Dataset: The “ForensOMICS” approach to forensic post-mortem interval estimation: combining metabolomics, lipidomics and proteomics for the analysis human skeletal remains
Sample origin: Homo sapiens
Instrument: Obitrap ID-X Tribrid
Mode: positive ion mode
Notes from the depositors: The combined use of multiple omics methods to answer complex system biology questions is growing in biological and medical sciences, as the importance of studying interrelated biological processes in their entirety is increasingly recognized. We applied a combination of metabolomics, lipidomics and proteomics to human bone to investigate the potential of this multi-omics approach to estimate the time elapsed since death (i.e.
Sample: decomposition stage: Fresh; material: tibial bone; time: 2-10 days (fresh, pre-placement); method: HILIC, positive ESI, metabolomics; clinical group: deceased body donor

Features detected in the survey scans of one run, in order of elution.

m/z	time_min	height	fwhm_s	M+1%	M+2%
460.2381	5.34	2.7e5	10	-	-
454.2920	5.34	8.6e4	8	-	-
247.1433	5.34	6.2e4	6	-	-
349.1826	5.34	5.9e4	3	-	-
224.1135	5.35	6.7e4	7	-	-
323.1315	5.35	6.3e4	6	-	-
298.1388	5.35	6.0e4	9	-	-
337.1473	5.37	9.1e4	8	-	-
625.7269	5.37	7.0e4	13	-	-
104.0927	5.39	9.4e4	3	-	-
886.0499	5.41	6.0e4	4	-	-
410.7871	5.41	5.9e4	5	-	-
173.4600	5.42	2.4e5	2	-	-
104.4064	5.44	2.0e5	4	-	-
103.8078	5.44	1.8e5	7	-	-
207.2060	5.45	1.4e5	4	-	-
426.2341	5.45	1.3e5	9	-	-
552.4820	5.45	8.9e4	12	-	-
243.1825	5.45	6.8e4	5	-	-
268.1031	5.46	3.3e5	6	-	-
448.2160	5.46	1.3e5	6	-	-
103.8062	5.46	1.2e5	6	-	-
325.1493	5.46	1.2e5	7	-	-
237.0834	5.46	8.4e4	4	-	-
309.2263	5.46	5.9e4	11	-	-
173.4603	5.47	3.4e5	2	-	-
104.4081	5.47	1.3e5	4	-	-
549.0606	5.47	1.1e5	8	-	-
524.3728	5.47	9.8e4	6	-	-
705.0092	5.49	1.0e5	8	-	-
299.1341	5.49	9.2e4	3	-	-
342.1765	5.50	1.3e5	7	-	-
992.7430	5.51	2.1e5	5	43	-
364.1584	5.51	2.0e5	9	-	-
860.6641	5.51	2.0e5	9	-	-
948.7164	5.51	1.9e5	29	57	-
453.7842	5.51	1.5e5	3	-	-
367.1970	5.51	1.4e5	4	-	-
308.1206	5.51	1.3e5	7	-	-
627.1000	5.51	8.3e4	4	-	-
612.5031	5.51	8.0e4	5	35	-
452.3935	5.51	7.5e4	2	-	-
338.1426	5.51	7.1e4	8	-	-
146.0806	5.52	2.0e5	6	-	-
816.6380	5.52	1.8e5	34	-	-
756.5319	5.52	1.4e5	31	73	-
660.9847	5.52	1.4e5	7	-	-
876.6590	5.52	1.3e5	5	-	-
570.4562	5.52	1.1e5	11	-	-
905.6940	5.52	1.1e5	10	-	-
636.4442	5.52	1.1e5	5	-	-
800.5578	5.52	1.1e5	7	-	-
578.4118	5.52	1.0e5	3	-	-
732.4597	5.52	9.2e4	4	-	-
924.1383	5.52	8.0e4	8	83	-
700.5552	5.52	7.4e4	5	-	-
945.6509	5.52	6.8e4	4	-	-
866.0966	5.52	6.5e4	3	-	-
902.6267	5.52	6.3e4	5	-	-
710.4466	5.53	6.5e4	7	-	-
416.2119	5.58	1.4e5	12	24	-
110.0708	5.58	1.0e5	7	-	-
239.0629	5.58	6.3e4	6	-	-
126.0544	5.59	4.1e5	8	9	-
194.1168	5.59	2.2e5	9	-	-
217.0811	5.59	1.0e5	8	-	-
833.6364	5.59	7.8e4	2	-	-
567.6940	5.59	7.7e4	4	-	-
464.4297	5.59	7.2e4	22	-	-
124.0751	5.59	6.7e4	5	-	-
480.4246	5.59	6.4e4	15	-	-
464.2982	5.59	6.0e4	4	-	-
174.1118	5.61	2.1e5	6	-	-
421.1673	5.61	1.2e5	13	-	-
305.1558	5.63	1.1e5	3	-	-
349.1822	5.63	1.0e5	2	-	-
227.1494	5.63	1.0e5	9	-	-
921.6877	5.63	8.5e4	5	-	-
614.4816	5.63	6.3e4	10	-	-
173.4593	5.67	8.0e4	9	-	-
814.0722	5.71	3.8e5	46	17	-
527.9027	5.71	3.8e5	15	-	-
835.5833	5.71	3.4e5	7	76	-
368.1924	5.71	3.3e5	6	20	-
513.3855	5.71	3.3e5	34	-	-
616.4563	5.71	3.2e5	23	-	-
377.1413	5.71	2.9e5	11	-	-
557.9131	5.71	2.8e5	57	15	-
326.3770	5.71	2.6e5	18	-	-
390.1742	5.71	2.5e5	6	18	-
799.5546	5.71	2.5e5	5	73	-
857.5961	5.71	2.4e5	9	52	-
535.9002	5.71	2.4e5	31	-	-
578.0768	5.71	1.8e5	37	-	-
734.5186	5.71	1.8e5	6	-	-
592.4177	5.71	1.8e5	12	120	-
879.6087	5.71	1.8e5	8	-	-
607.0929	5.71	1.7e5	12	35	-
814.5738	5.71	1.5e5	37	-	-
607.7615	5.71	1.4e5	2	-	-
778.5446	5.71	1.4e5	12	-	-
553.7231	5.71	1.4e5	9	96	-
640.5338	5.71	1.4e5	8	-	-
920.6846	5.71	1.3e5	13	-	-
128.0813	5.71	1.3e5	7	-	-
594.9447	5.71	1.3e5	5	-	-
744.5806	5.71	1.3e5	6	33	-
469.3595	5.71	1.2e5	4	-	-
597.7489	5.71	1.2e5	3	-	-
622.1027	5.71	1.1e5	6	-	-
721.5046	5.71	1.1e5	25	-	-
426.2453	5.71	1.1e5	6	-	-
192.0873	5.71	9.9e4	7	-	-
636.7781	5.71	9.7e4	12	67	-
438.3780	5.71	9.5e4	41	-	-
568.3985	5.71	9.3e4	14	-	-
583.4079	5.71	9.0e4	11	-	-
568.4764	5.71	8.9e4	6	-	-
157.1078	5.71	8.9e4	9	-	-
655.4116	5.71	8.7e4	3	-	-
877.6612	5.71	8.6e4	7	-	-
569.0668	5.71	7.9e4	5	-	-
413.2500	5.71	7.2e4	5	-	-
104.1097	5.71	7.1e4	2	-	-
413.2134	5.71	6.7e4	10	-	-
886.0475	5.71	6.6e4	6	-	-
685.5635	5.71	6.2e4	32	-	-
760.4612	5.71	5.9e4	25	-	-
275.0741	5.73	1.4e5	5	-	-
666.1290	5.73	6.7e4	6	-	-
194.1281	5.74	8.0e4	6	-	-
231.1443	5.75	3.3e5	5	8	-
638.4695	5.75	2.9e5	60	-	-
453.7840	5.75	2.6e5	4	-	-
203.1019	5.75	1.5e5	8	-	-
539.0478	5.75	1.3e5	5	-	-
410.7869	5.75	1.2e5	5	-	-
214.1179	5.75	1.1e5	8	-	-
568.7332	5.75	1.1e5	3	-	-
234.0977	5.75	1.0e5	9	-	-
622.4390	5.75	9.9e4	4	-	-
190.1179	5.75	9.7e4	6	-	-
536.4016	5.75	8.9e4	19	-	-
729.5891	5.75	8.4e4	6	-	-
327.3804	5.75	6.2e4	29	-	-
602.9423	5.75	6.0e4	5	-	-
225.0838	5.79	1.6e5	8	-	-
539.3825	5.79	8.7e4	23	-	-
372.1860	5.80	1.5e5	14	-	-
400.2176	5.80	1.2e5	17	-	-
521.3336	5.80	1.2e5	17	-	-
539.2807	5.80	1.1e5	24	-	-
880.6120	5.80	9.4e4	10	-	-
169.0965	5.80	8.8e4	10	-	-
356.1920	5.80	7.2e4	7	-	-
722.5076	5.80	6.5e4	26	-	-
293.1122	5.80	6.1e4	8	-	-
640.4019	5.80	6.0e4	3	-	-
128.0701	5.80	5.9e4	6	-	-
116.0814	5.81	1.1e5	6	-	-
143.1174	5.81	7.2e4	8	-	-
822.5712	5.84	6.4e4	18	-	-
159.1122	5.85	8.1e4	7	-	-
636.4436	5.86	9.3e4	11	-	-
682.4954	5.87	3.4e5	38	-	-
777.5415	5.87	2.8e5	8	-	-
313.1496	5.87	2.8e5	6	-	-
523.3341	5.87	2.5e5	2	-	-
548.3916	5.87	2.4e5	18	-	-
357.1760	5.87	1.1e5	8	-	-
865.5937	5.87	1.0e5	7	-	-
582.3690	5.87	1.0e5	2	-	-
279.1693	5.87	9.0e4	5	-	-
163.1224	5.87	8.3e4	8	-	-
612.4246	5.87	7.1e4	13	-	-
624.9550	5.87	6.1e4	23	-	-
335.1315	5.90	2.3e5	8	21	-
120.0551	5.90	1.3e5	4	-	-
369.1764	5.91	1.6e5	12	-	-
386.2029	5.91	1.4e5	13	-	-
166.0717	5.92	3.6e5	6	-	-
427.2174	5.92	5.9e4	9	-	-
379.1583	5.95	6.5e4	10	-	-
429.1969	5.96	1.3e5	6	-	-
174.0131	5.96	1.2e5	7	-	-
582.8257	5.96	9.4e4	8	-	-
567.6943	5.96	8.9e4	11	-	-
711.8682	5.96	7.2e4	7	-	-
451.1789	5.97	2.6e5	6	18	-
536.8204	5.97	9.1e4	7	-	-
408.1846	5.98	3.9e5	7	23	-
712.0046	5.98	3.8e5	7	23	-
704.5086	5.98	3.7e5	42	-	-
904.6899	5.98	2.3e5	32	-	-
461.2110	5.98	2.2e5	6	-	-
118.0857	5.98	2.1e5	8	-	-
364.1493	5.98	1.9e5	10	25	-
880.1109	5.98	1.9e5	3	-	-
231.1443	5.98	1.7e5	5	-	-
439.2289	5.98	1.6e5	7	-	-
